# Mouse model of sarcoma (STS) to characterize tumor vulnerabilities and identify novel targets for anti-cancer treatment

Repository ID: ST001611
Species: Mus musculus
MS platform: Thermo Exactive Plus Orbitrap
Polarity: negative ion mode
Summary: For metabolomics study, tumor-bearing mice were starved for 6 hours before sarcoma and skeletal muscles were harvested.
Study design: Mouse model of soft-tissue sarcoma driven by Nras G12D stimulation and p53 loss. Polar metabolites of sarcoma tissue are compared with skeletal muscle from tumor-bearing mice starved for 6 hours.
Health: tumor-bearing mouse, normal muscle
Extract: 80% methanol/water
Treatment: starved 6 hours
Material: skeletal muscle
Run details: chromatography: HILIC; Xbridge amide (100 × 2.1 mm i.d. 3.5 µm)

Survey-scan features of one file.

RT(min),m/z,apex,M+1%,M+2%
3.30,71.014,7.9e5,4,-
3.30,119.035,4.7e5,-,-
3.30,89.035,4.3e5,-,-
3.32,89.027,3.0e6,-,-
3.32,137.036,5.0e5,-,-
3.34,228.993,6.6e5,-,-
3.34,89.015,6.4e5,-,-
3.36,73.029,3.4e6,-,-
3.36,129.019,8.5e5,-,-
3.39,281.052,8.3e5,13,-
3.39,89.034,4.4e5,-,-
3.39,263.041,4.0e5,11,-
3.41,142.999,1.9e6,6,-
3.41,226.996,1.8e6,-,-
3.41,173.009,1.2e6,-,-
3.43,111.009,5.3e5,7,-
3.45,89.024,1.8e8,-,-
3.45,128.035,1.7e6,-,-
3.45,187.042,7.6e5,7,23
3.47,129.019,8.9e5,-,-
3.49,91.029,6.6e5,-,-
3.60,128.035,4.8e6,6,1
3.60,73.029,4.2e6,-,-
3.60,888.581,6.0e5,58,18
3.60,152.996,4.5e5,4,-
3.60,111.009,4.0e5,-,-
3.62,218.103,1.3e7,10,1
3.62,105.019,3.7e6,-,-
3.62,93.046,6.2e5,5,-
3.64,117.019,4.5e7,5,1
3.64,175.025,1.3e7,7,1
3.64,99.009,1.5e6,4,-
3.64,174.017,1.2e6,9,-
3.64,137.036,1.1e6,7,-
3.64,115.004,9.5e5,4,5
3.64,129.019,9.1e5,6,-
3.64,87.009,4.6e5,-,-
3.64,171.139,4.2e5,-,-
3.64,211.001,4.1e5,6,-
3.64,119.035,3.9e5,-,-
3.66,73.029,4.9e6,3,-
3.73,73.029,3.5e6,-,-
3.77,137.036,5.3e5,-,-
3.86,99.009,7.9e5,-,-
3.88,89.024,8.6e6,-,-
3.88,135.031,4.4e6,-,-
3.88,73.029,1.8e6,-,-
3.88,134.047,4.5e5,-,-
3.99,135.031,5.9e6,5,-
3.99,761.586,5.1e5,47,11
4.01,94.981,4.7e5,-,-
4.10,89.024,6.0e6,-,-
4.12,89.024,5.6e6,-,-
4.12,243.062,2.2e6,9,1
4.12,151.026,4.6e5,-,-
4.19,151.026,2.3e6,-,-
4.19,171.139,5.3e5,-,-
4.21,112.052,6.7e6,4,-
4.21,134.047,7.1e5,5,-
4.23,89.025,4.7e6,-,-
4.32,151.026,3.4e6,5,-
4.43,864.582,2.1e6,-,-
4.45,171.139,5.3e5,-,-
4.47,157.037,5.2e6,5,1
4.47,114.031,7.9e5,3,-
4.47,245.078,5.4e5,11,2
4.47,97.004,3.8e5,4,-
4.50,865.585,1.1e6,-,-
4.61,171.139,5.1e5,12,-
4.68,73.029,6.5e5,-,-
4.73,141.017,4.7e5,-,-
4.89,171.139,4.7e5,-,-
4.94,840.582,9.7e5,51,-
4.94,73.029,5.5e5,-,-
4.99,141.017,6.3e5,-,-
5.15,89.024,2.0e6,-,-
5.20,89.024,2.0e6,-,-
5.44,267.073,4.1e6,11,1
5.44,816.580,1.1e6,49,-
5.44,141.017,7.8e5,-,-
5.44,171.139,4.5e5,-,-
5.46,73.029,4.7e5,-,-
5.60,89.024,1.6e6,-,-
5.60,141.017,8.0e5,-,-
5.77,144.103,3.8e5,8,-
5.80,141.017,8.7e5,-,-
5.80,171.139,4.5e5,-,-
5.84,89.024,1.6e6,-,-
5.87,163.061,1.4e6,-,-
6.04,223.082,2.0e6,9,1
6.04,163.061,1.6e6,7,1
6.04,141.017,8.8e5,-,-
6.04,171.139,4.4e5,-,-
6.12,89.024,1.4e6,-,-
6.14,73.029,5.1e5,-,-
6.24,73.029,4.7e5,-,-
6.27,89.024,1.2e6,-,-
6.27,171.139,4.5e5,-,-
6.27,164.072,4.1e5,-,-
6.29,242.078,5.7e5,10,2
6.53,203.083,3.5e6,12,1
6.53,73.029,5.7e5,-,-
6.59,105.019,6.2e5,3,-
6.63,130.081,6.4e5,-,-
6.65,164.072,1.5e7,10,-
6.65,147.045,7.2e5,10,-
6.65,892.612,5.2e5,59,16
6.65,171.139,4.5e5,-,-
6.65,790.543,3.8e5,54,-
6.67,128.035,1.3e6,5,-
6.67,818.596,7.5e5,48,13
6.69,243.062,4.8e6,10,1
6.69,153.031,4.2e5,8,-
6.71,130.083,9.3e5,-,-
6.73,130.091,1.2e6,-,-
6.73,130.081,9.9e5,5,-
6.77,130.087,2.0e8,0,-
6.77,131.090,1.4e7,3,-
6.77,117.019,7.8e6,4,1
6.79,283.164,1.5e6,14,1
6.79,212.090,1.2e6,9,-
6.83,151.061,5.0e5,-,-
6.87,282.085,5.0e5,11,-
6.89,175.025,7.1e6,7,1
6.94,134.047,7.2e5,-,-
6.96,165.077,9.2e5,7,1
7.05,258.075,6.1e5,8,33
7.07,141.017,1.4e6,-,-
7.07,222.098,8.3e5,9,1
7.07,245.043,4.1e5,6,2
7.11,148.044,3.1e6,5,4
7.11,135.030,7.8e5,4,-
7.11,179.056,3.6e5,7,-
7.15,217.003,3.0e6,7,1
7.15,201.025,3.0e6,10,14
7.15,167.021,1.8e6,7,-
7.17,292.036,3.9e5,-,-
7.19,166.029,1.4e6,-,-
7.19,206.010,3.6e5,-,-
7.21,126.003,1.9e7,-,-
7.21,133.014,2.8e6,5,-
7.21,291.044,5.3e5,-,-
7.21,117.019,3.7e5,-,-
7.23,521.034,4.1e5,-,-
7.25,999.115,1.5e6,-,-
7.25,812.093,3.7e5,142,-
7.27,124.007,9.0e8,0,5
7.27,249.022,9.5e7,4,9
7.27,499.051,3.5e7,12,17
7.27,125.010,2.1e7,-,-
7.27,749.086,1.4e7,20,31
7.27,874.101,1.0e7,37,36
7.27,125.007,7.1e6,3,12
7.27,374.037,5.8e6,6,13
7.27,125.004,3.3e6,6,26
7.27,106.981,1.9e6,-,-
7.27,936.606,1.7e6,93,37
7.27,874.602,1.2e6,63,29
7.27,811.592,9.0e5,59,34
7.27,937.107,8.5e5,-,-
7.27,250.020,6.9e5,-,-
7.27,128.007,3.7e5,-,-
7.29,624.068,1.5e7,14,22
7.29,116.072,2.4e6,-,-
7.29,938.106,9.3e5,70,-
7.29,877.098,8.1e5,65,-
7.29,503.042,4.0e5,-,-
7.31,180.067,3.3e6,-,-
7.31,123.991,9.2e5,-,-
7.31,123.963,8.2e5,-,-
7.33,124.010,6.2e6,-,-
7.33,271.004,2.1e6,4,10
7.33,411.984,6.5e5,-,-
7.33,396.007,6.1e5,-,-
7.33,346.990,4.9e5,-,-
7.33,286.978,4.7e5,-,-
7.33,331.013,4.2e5,14,-
7.35,116.072,6.4e6,6,-
7.35,281.997,8.0e5,-,-
7.35,266.019,7.4e5,14,17
7.35,245.043,4.4e5,-,-
7.37,452.138,7.8e5,17,9
7.41,114.056,8.0e6,6,-
7.43,304.071,7.3e5,9,4
7.43,294.120,3.8e5,12,-
7.45,181.072,1.9e6,6,1
7.47,287.161,7.7e5,16,-
7.47,586.097,7.2e5,20,6
7.49,217.003,5.0e6,6,1
7.49,179.056,4.2e6,7,1
7.49,201.025,3.7e6,10,13
7.49,113.024,2.1e6,6,1
7.49,215.033,2.0e6,7,33
7.49,101.024,9.1e5,5,-
7.49,161.046,9.1e5,7,-
7.49,143.035,8.1e5,6,-
7.49,367.106,5.7e5,14,3
7.49,165.040,4.2e5,7,-
7.49,119.035,3.7e5,5,-
7.51,141.017,1.5e6,4,1
7.51,181.029,1.1e6,4,5
7.51,188.056,5.7e5,8,-
7.51,239.077,4.7e5,8,-
7.53,174.041,1.1e7,7,1
7.53,147.030,1.1e6,6,-
7.53,130.051,7.0e5,4,-
7.55,304.061,1.0e6,11,-
7.57,133.014,2.6e7,5,1
7.57,115.004,3.0e6,4,1
7.57,257.007,2.0e6,7,2
7.57,125.018,1.4e6,6,5
7.57,226.996,1.2e6,6,-
7.57,192.991,6.8e5,5,-
7.57,174.992,5.0e5,5,-
7.57,308.099,3.8e5,11,-
7.59,303.084,4.9e6,11,2
7.59,285.073,2.1e6,12,-
7.59,286.060,5.5e5,10,6
7.59,650.149,5.4e5,-,-
7.59,331.072,3.8e5,10,-
7.59,211.001,3.7e5,5,-
7.61,346.056,9.5e7,11,2
7.61,558.066,9.8e6,18,4
7.61,693.123,3.1e6,-,-
7.61,473.082,1.3e6,15,-
7.61,195.051,1.1e6,7,-
7.61,475.097,7.8e5,16,-
7.61,428.059,6.0e5,-,-
7.61,471.071,5.2e5,15,-
7.61,134.047,4.4e5,-,-
7.63,518.069,3.2e6,17,4
7.63,516.054,2.4e6,13,-
7.63,302.534,2.3e6,19,-
7.65,171.006,2.5e7,3,1
7.65,168.991,5.0e6,4,4
7.65,341.005,3.1e6,7,-
7.65,338.989,2.9e6,7,3
7.65,606.075,2.9e6,21,6
7.65,653.142,2.8e6,-,-
7.65,476.075,2.2e6,17,-
7.65,478.090,1.7e6,15,-
7.65,343.021,1.2e6,-,-
7.65,239.034,8.1e5,-,-
7.65,324.094,7.3e5,-,-
7.65,328.058,5.2e5,-,-
7.65,168.028,4.2e5,-,-
7.67,306.077,8.3e7,11,4
7.67,146.046,5.3e7,6,1
7.67,323.029,1.3e7,10,2
7.67,128.035,9.1e6,6,-
7.67,102.056,4.1e6,5,-
7.67,694.106,3.7e6,-,-
7.67,272.089,1.0e6,13,-
7.67,324.974,9.5e5,-,-
7.67,493.027,7.7e5,-,-
7.67,462.059,6.2e5,-,-
7.67,494.093,5.7e5,-,-
7.67,108.012,5.2e5,-,-
7.67,495.042,5.2e5,-,-
7.67,630.114,4.1e5,-,-
7.67,288.066,3.6e5,31,-
7.68,695.090,1.9e7,25,5
7.68,654.125,6.7e6,26,-
7.68,154.975,4.3e6,2,-
7.68,517.038,3.4e6,16,-
7.68,519.053,3.3e6,16,-
7.68,444.033,3.3e6,-,-
7.68,404.054,1.7e6,-,-
7.68,671.077,1.4e6,18,-
7.68,503.022,1.1e6,-,-
7.68,244.023,9.0e5,-,-
7.68,369.022,8.4e5,-,-
7.68,308.978,4.6e5,-,-
7.68,472.054,4.4e5,-,-
7.70,347.040,3.0e8,11,2
7.70,445.017,6.6e7,11,3
7.70,173.016,5.3e6,12,-
7.70,267.074,3.5e6,10,-
7.70,138.980,1.8e6,-,-
7.70,421.006,1.8e6,9,-
7.70,826.160,1.6e6,-,-
7.70,135.030,1.3e6,-,-
7.70,268.983,1.1e6,-,-
7.70,266.968,8.7e5,-,-
7.70,577.060,6.5e5,-,-
7.70,166.975,6.2e5,-,-
7.70,313.044,6.0e5,-,-
7.70,487.027,5.8e5,-,-
7.70,466.999,5.0e5,-,-
7.72,229.012,5.3e6,5,-
7.72,184.986,4.5e6,3,-
7.72,478.109,3.6e6,15,2
7.72,130.051,2.6e6,5,-
7.72,674.067,2.3e6,16,-
7.72,576.088,2.1e6,14,-
7.72,565.049,1.5e6,19,-
7.72,542.993,1.5e6,-,-
7.72,326.989,9.9e5,-,-
7.72,805.137,8.6e5,37,-
7.72,903.114,5.0e5,-,-
7.72,236.957,4.4e5,-,-
7.74,132.030,1.3e7,5,1
7.74,292.924,8.4e6,-,-
7.74,354.061,2.8e6,11,-
7.74,653.041,1.6e6,13,4
7.74,521.970,1.2e6,-,-
7.74,609.179,1.0e6,18,-
7.74,707.159,9.8e5,-,-
7.74,740.251,8.4e5,20,-
7.74,838.231,8.0e5,-,-
7.74,936.206,7.7e5,-,-
7.74,784.113,7.6e5,16,-
7.74,243.028,6.6e5,-,-
7.74,354.984,5.2e5,-,-
7.74,390.900,5.1e5,-,-
7.74,271.022,3.9e5,-,-
7.74,300.050,3.6e5,-,-
7.76,194.946,5.0e7,0,2
7.76,176.936,4.1e7,0,1
7.76,228.039,1.4e7,4,1
7.76,457.086,8.2e6,10,3
7.76,359.109,5.9e6,8,-
7.76,555.064,5.6e6,9,3
7.76,158.925,5.3e6,-,-
7.76,423.993,4.4e6,5,-
7.76,621.250,3.8e6,22,-
7.76,326.016,3.5e6,3,-
7.76,490.178,3.3e6,13,-
7.76,261.132,3.0e6,9,-
7.76,588.156,2.8e6,16,-
7.76,719.228,1.6e6,21,-
7.76,850.300,1.5e6,28,-
7.76,752.322,1.3e6,29,-
7.76,686.136,1.2e6,12,-
7.76,817.205,1.1e6,22,-
7.76,948.278,1.0e6,-,-
7.76,338.067,9.9e5,-,-
7.76,160.062,9.6e5,-,-
7.76,883.392,8.3e5,-,-
7.76,915.183,6.8e5,26,-
7.76,981.369,6.4e5,-,-
7.76,273.038,4.8e5,-,-
7.76,216.928,4.7e5,-,-
7.78,130.062,2.8e7,4,1
7.78,112.052,3.2e6,4,-
7.78,321.088,3.1e6,9,-
7.78,362.051,2.4e6,11,-
7.78,322.045,1.4e6,10,-
7.78,392.201,1.1e6,14,-
7.78,357.104,1.1e6,-,-
7.78,233.078,5.6e5,-,-
7.78,654.342,5.3e5,-,-
7.78,353.078,4.6e5,-,-
7.78,247.057,4.5e5,-,-
7.78,523.270,4.2e5,-,-
7.80,426.022,9.8e6,11,3
7.80,390.092,3.3e6,11,-
7.80,793.176,3.1e6,31,-
7.80,760.084,2.9e6,23,8
7.80,521.161,2.6e6,17,3
7.80,619.141,2.0e6,17,7
7.80,291.168,1.7e6,-,-
7.80,258.075,1.5e6,10,-
7.80,356.052,8.8e5,-,-
7.80,924.245,6.7e5,-,-
7.80,250.021,6.1e5,-,-
7.80,750.213,4.8e5,-,-
7.80,283.114,4.7e5,-,-
7.80,274.105,4.4e5,-,-
7.80,454.029,4.2e5,-,-
7.80,289.033,3.6e5,-,-
7.82,662.104,3.5e6,26,6
7.82,540.053,2.3e6,19,5
7.82,220.119,1.5e6,10,-
7.82,146.082,1.1e6,8,-
7.82,488.069,1.1e6,10,-
7.82,259.034,9.9e5,11,22
7.82,717.119,9.8e5,20,-
7.82,586.047,8.5e5,13,-
7.82,518.104,8.2e5,21,-
7.82,173.093,4.3e5,-,-
7.84,357.000,3.0e7,7,3
7.84,607.070,2.1e6,18,5
7.84,650.124,1.1e6,21,-
7.84,454.976,1.1e6,6,-
7.84,420.128,1.0e6,14,-
7.84,402.995,8.7e5,9,-
7.84,922.136,7.3e5,36,-
7.84,748.104,6.8e5,-,-
7.84,680.161,5.2e5,-,-
7.84,781.196,4.6e5,-,-
7.84,429.020,4.3e5,-,-
7.86,259.022,2.5e8,7,2
7.86,519.052,4.5e7,14,4
7.86,199.001,5.3e6,4,1
7.86,338.989,2.5e6,9,-
7.86,333.060,6.9e5,12,-
7.86,241.012,6.3e5,-,-
7.86,442.017,6.3e5,13,-
7.86,779.087,5.9e5,21,-
